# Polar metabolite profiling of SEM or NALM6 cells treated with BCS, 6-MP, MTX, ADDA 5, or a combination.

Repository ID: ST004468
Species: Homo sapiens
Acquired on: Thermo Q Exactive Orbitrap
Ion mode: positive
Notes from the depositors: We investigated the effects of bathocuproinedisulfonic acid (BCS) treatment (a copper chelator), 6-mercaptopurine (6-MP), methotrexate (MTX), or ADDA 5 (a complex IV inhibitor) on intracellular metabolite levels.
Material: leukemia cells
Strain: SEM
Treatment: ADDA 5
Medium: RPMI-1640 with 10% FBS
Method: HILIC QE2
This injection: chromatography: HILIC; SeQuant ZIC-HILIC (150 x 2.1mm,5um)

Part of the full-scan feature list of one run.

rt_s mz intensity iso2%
1167 466.777 1.1e5 -
1167 648.653 1.0e5 -
1167 446.768 9.4e4 -
1169 404.777 5.0e5 -
1169 526.716 2.8e5 -
1169 80.954 1.2e5 -
1169 528.778 1.0e5 -
1169 528.714 9.8e4 -
1170 213.160 1.2e5 -
1172 542.690 2.1e5 -
1172 382.795 1.7e5 -
1172 504.735 1.3e5 -
1172 462.742 1.1e5 -
1172 666.689 9.3e4 42
1173 338.805 9.0e5 -
1173 460.744 2.7e5 -
1173 476.718 2.1e5 -
1173 160.896 1.1e5 -
1175 340.804 2.2e5 -
1175 356.778 2.1e5 -
1175 250.051 1.9e5 -
1175 398.769 1.7e5 -
1175 218.866 1.3e5 -
1175 482.751 1.2e5 -
1175 644.707 1.1e5 -
1175 89.060 1.1e5 -
1176 96.928 6.1e5 -
1176 216.868 5.8e5 -
1176 420.751 4.7e5 -
1176 276.831 1.5e5 -
1176 520.709 1.4e5 -
1176 138.919 1.2e5 -
1176 260.857 1.2e5 -
1176 544.752 1.2e5 -
1176 478.716 1.1e5 -
1176 544.688 1.0e5 -
1176 582.707 9.7e4 -
1176 560.661 9.5e4 -
1178 436.725 3.0e5 -
1178 232.842 2.0e5 -
1178 422.749 1.5e5 -
1178 332.162 1.4e5 -
1178 682.662 9.8e4 53
1179 314.787 5.9e5 -
1179 370.753 2.3e5 -
1179 316.785 2.0e5 -
1179 180.871 1.8e5 -
1179 438.723 1.2e5 -
1179 492.691 1.1e5 -
1179 161.096 1.1e5 -
1179 372.752 1.1e5 -
1179 452.699 9.0e4 -
1181 354.779 6.3e5 -
1181 558.663 1.7e5 -
1181 560.725 1.2e5 -
1181 414.743 9.3e4 -
1182 574.637 9.6e4 -
1182 536.682 8.6e4 -
1184 498.725 1.0e5 -
1185 129.139 5.4e5 -
1185 119.090 1.1e5 -
1185 172.141 9.0e4 -
1185 190.050 8.6e4 -
1190 212.095 8.9e5 -
1192 276.195 6.8e5 -
1192 88.076 6.7e5 -
1195 74.060 8.9e4 -
1196 123.040 3.1e5 -
1196 143.040 1.4e5 -
1196 244.190 1.1e5 -
